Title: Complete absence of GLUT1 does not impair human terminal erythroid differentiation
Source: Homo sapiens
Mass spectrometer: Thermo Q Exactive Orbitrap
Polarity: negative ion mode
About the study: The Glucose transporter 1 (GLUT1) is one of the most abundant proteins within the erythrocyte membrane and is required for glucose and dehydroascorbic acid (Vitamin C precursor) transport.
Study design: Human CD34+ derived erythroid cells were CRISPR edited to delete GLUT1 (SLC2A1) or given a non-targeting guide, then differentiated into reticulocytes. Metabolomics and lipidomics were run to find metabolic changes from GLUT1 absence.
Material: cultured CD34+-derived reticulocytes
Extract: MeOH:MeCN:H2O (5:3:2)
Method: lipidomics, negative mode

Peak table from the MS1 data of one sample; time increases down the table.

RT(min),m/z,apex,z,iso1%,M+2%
3.31,1206.7554,6.5e4,-,-,-
3.31,495.4418,6.4e4,-,-,-
3.31,135.8935,5.9e4,-,-,-
3.31,285.2071,5.7e4,-,-,-
3.31,187.0603,4.8e4,-,-,-
3.31,371.1707,4.0e4,-,-,-
3.33,230.1394,1.7e5,-,-,-
3.33,467.4101,1.4e5,-,-,-
3.33,165.0182,9.6e4,-,-,-
3.33,173.0444,9.3e4,-,-,-
3.33,267.0655,8.7e4,-,-,-
3.33,312.0055,7.8e4,-,-,-
3.33,259.1184,5.3e4,-,-,-
3.33,182.0814,5.2e4,-,-,-
3.33,369.3008,4.3e4,-,-,-
3.33,397.3321,3.8e4,-,-,-
3.35,409.4049,1.7e5,-,-,-
3.35,948.5926,1.3e5,-,-,-
3.35,743.1399,8.7e4,-,-,-
3.35,185.0812,6.9e4,-,-,-
3.35,229.1441,4.9e4,-,-,-
3.35,158.9709,4.0e4,-,-,-
3.37,297.0470,2.0e5,-,-,-
3.37,853.5757,1.7e5,-,-,-
3.37,966.1972,6.9e4,-,-,-
3.37,879.5889,6.6e4,-,-,-
3.37,211.1334,5.6e4,-,-,-
3.37,271.1189,5.4e4,-,-,-
3.37,315.1811,4.6e4,-,-,-
3.37,229.1079,4.3e4,-,-,-
3.39,1026.1641,6.5e4,1,69,-
3.41,303.2328,1.5e5,-,-,-
3.41,423.4206,1.1e5,-,-,-
3.41,605.4457,8.4e4,1,59,-
3.41,166.9928,7.3e4,-,-,-
3.41,241.1078,6.5e4,-,-,-
3.41,184.0972,6.0e4,-,-,-
3.41,339.2903,5.0e4,-,-,-
3.41,461.3485,4.9e4,-,-,-
3.41,285.9997,4.3e4,-,-,-
3.43,760.5275,1.5e5,-,-,-
3.43,771.5743,1.4e5,-,-,-
3.43,170.1177,9.4e4,-,-,-
3.43,307.1941,7.0e4,-,-,-
3.43,228.1600,6.8e4,-,-,-
3.43,833.5086,6.7e4,-,-,-
3.43,245.1027,6.6e4,-,-,-
3.43,373.1867,5.9e4,-,-,-
3.43,1025.1636,5.4e4,-,-,-
3.43,329.1609,5.4e4,-,-,-
3.44,920.6389,1.7e5,-,-,-
3.44,904.6432,1.7e5,1,57,-
3.44,866.6267,1.6e5,-,-,-
3.44,881.6048,1.5e5,1,83,-
3.44,273.1344,8.3e4,-,-,-
3.44,536.4070,8.1e4,-,-,-
3.44,137.0709,5.1e4,-,-,-
3.44,619.4830,4.9e4,-,-,-
3.46,365.2183,1.6e5,-,-,-
3.46,519.3905,1.2e5,-,-,-
3.46,663.6296,8.5e4,-,-,-
3.46,288.9951,8.4e4,-,-,-
3.46,223.1447,3.1e4,-,-,-
3.48,850.4688,1.7e5,-,-,-
3.48,816.6132,1.6e5,-,-,-
3.48,451.4520,1.2e5,-,-,-
3.48,962.6461,8.7e4,-,-,-
3.48,317.1606,5.2e4,-,-,-
3.48,239.0955,4.8e4,-,-,-
3.48,614.3587,4.6e4,-,-,-
3.48,387.2028,3.9e4,-,-,-
3.48,283.1914,3.0e4,-,-,-
3.50,858.5634,1.7e5,1,35,-
3.50,772.5849,1.2e5,-,-,-
3.50,674.5707,1.1e5,-,-,-
3.50,929.6305,1.0e5,-,-,-
3.50,922.6530,9.0e4,-,-,-
3.50,757.5965,7.4e4,-,-,-
3.50,861.5391,7.4e4,-,-,-
3.50,759.5667,6.2e4,-,-,-
3.51,465.4675,9.5e4,-,-,-
3.51,700.5890,8.4e4,-,-,-
3.51,875.6099,5.4e4,-,-,-
3.51,769.6196,4.1e4,-,-,-
3.51,227.1287,3.5e4,-,-,-
3.52,932.6755,1.5e5,1,58,-
3.52,871.6465,7.9e4,-,-,-
3.52,624.5577,7.7e4,-,-,-
3.52,703.5634,6.6e4,-,-,-
3.52,627.5323,5.1e4,-,-,-
3.53,675.5200,7.8e4,-,-,-
3.53,792.5791,7.2e4,-,-,-
3.53,737.5946,5.1e4,-,-,-
3.53,269.1509,3.1e4,-,-,-
3.54,651.5210,7.4e4,-,-,-
3.54,924.6705,7.4e4,1,67,-
3.54,650.5733,6.7e4,-,-,-
3.54,271.9408,4.2e4,-,-,-
3.54,238.9481,3.3e4,-,-,-
3.54,158.9381,3.0e4,-,-,-
3.54,860.5789,1.5e5,1,55,-
3.54,835.6183,1.5e5,1,47,-
3.54,863.5547,1.3e5,-,-,-
3.54,797.5897,1.0e5,-,-,-
3.54,653.5485,9.7e4,1,37,-
3.54,793.5844,6.4e4,-,-,-
3.54,878.5017,4.9e4,-,-,-
3.54,417.3227,2.7e4,-,-,-
3.54,143.9903,2.5e4,-,-,-
3.54,138.0550,2.5e4,-,-,-
3.55,858.6559,1.2e5,1,50,-
3.55,652.5458,8.2e4,-,-,-
3.55,857.6796,7.1e4,-,-,-
3.55,763.5890,5.0e4,-,-,-
3.55,810.5987,4.1e4,-,-,-
3.55,926.4690,3.4e4,-,-,-
3.55,958.6909,3.2e4,-,-,-
3.55,283.1663,2.7e4,-,-,-
3.56,884.6247,1.6e5,-,-,-
3.56,797.6520,1.2e5,1,57,-
3.56,804.5831,1.2e5,1,43,-
3.56,143.0452,4.6e4,-,-,-
3.56,168.1022,3.0e4,-,-,-
3.56,293.1758,2.9e4,-,-,-
3.57,953.6960,8.7e4,1,47,-
3.57,674.1843,4.1e4,-,-,-
3.57,846.6793,4.1e4,-,-,-
3.57,642.5813,1.4e5,1,35,-
3.57,937.6654,1.3e5,1,59,-
3.57,723.5947,1.2e5,1,44,-
3.57,675.6666,1.1e5,-,-,-
3.57,910.6453,7.8e4,-,-,-
3.57,493.4994,7.2e4,-,-,-
3.57,814.5571,3.3e4,-,-,-
3.58,845.6114,7.7e4,-,-,-
3.58,900.6802,7.4e4,1,58,-
3.58,885.6763,6.2e4,-,-,-
3.58,236.9918,3.9e4,-,-,-
3.58,911.6928,3.2e4,-,-,-
3.58,960.7070,2.8e4,-,-,-
3.58,851.5205,2.7e4,-,-,-
3.59,423.4211,8.8e4,-,-,-
3.59,728.6215,6.9e4,-,-,-
3.59,731.5976,5.7e4,-,-,-
3.59,150.0663,3.6e4,-,-,-
3.59,895.5075,2.7e4,-,-,-
3.59,209.1292,2.7e4,-,-,-
3.60,653.5367,4.6e4,-,-,-
3.60,736.4931,3.5e4,-,-,-
3.60,189.9790,2.8e4,-,-,-
3.60,244.8969,2.5e4,-,-,-
3.61,703.5542,6.8e4,-,-,-
3.61,534.3549,2.0e4,-,-,-
3.61,678.6047,7.5e4,1,45,-
3.61,507.5149,5.5e4,-,-,-
3.61,747.7242,4.8e4,-,-,-
3.61,790.5661,3.1e4,-,-,-
3.62,644.5985,1.3e5,1,49,-
3.62,804.5803,8.7e4,-,-,-
3.62,801.5051,3.7e4,-,-,-
3.62,869.5668,3.7e4,-,-,-
3.62,437.4368,3.1e4,-,-,-
3.62,715.5126,2.0e4,-,-,-
3.62,176.9595,2.0e4,-,-,-
3.63,843.5511,1.7e5,1,63,-
3.63,816.5336,1.1e5,-,-,-
3.63,939.6806,8.8e4,1,66,-
3.63,913.6672,5.7e4,1,64,-
3.63,823.4878,3.3e4,-,-,-
3.63,806.5829,2.3e4,-,-,-
3.63,297.2800,2.1e4,-,-,-
3.64,730.6368,1.0e5,-,-,-
3.64,878.6783,8.0e4,1,47,-
3.64,733.6114,7.8e4,-,-,-
3.64,237.0915,2.6e4,-,-,-
3.64,153.0660,2.4e4,-,-,-
3.64,152.0707,2.4e4,-,-,-
3.64,158.9382,2.1e4,-,-,-
3.64,171.8844,2.1e4,-,-,-
3.65,717.7141,8.7e4,1,51,-
3.65,877.6734,7.1e4,-,-,-
3.65,792.5291,1.1e5,1,58,-
3.65,655.5529,7.8e4,-,-,-
3.65,817.5366,5.8e4,-,-,-
3.65,141.0659,2.2e4,-,-,-
3.66,535.5464,5.1e4,-,-,-
3.66,151.0867,2.4e4,-,-,-
3.66,131.0702,2.0e4,-,-,-
3.67,709.6066,8.7e4,1,45,-
3.67,451.4525,7.0e4,-,-,-
3.67,707.6392,4.4e4,-,-,-
3.68,690.6414,3.8e4,-,-,-
3.68,231.1348,2.5e4,-,-,-
3.68,240.9248,2.4e4,-,-,-
3.68,225.1132,1.8e4,-,-,-
3.68,549.5620,5.2e4,-,-,-
3.68,846.5692,4.9e4,-,-,-
3.68,789.7713,4.2e4,-,-,-
3.68,653.4600,3.0e4,-,-,-
3.69,827.5231,2.8e4,-,-,-
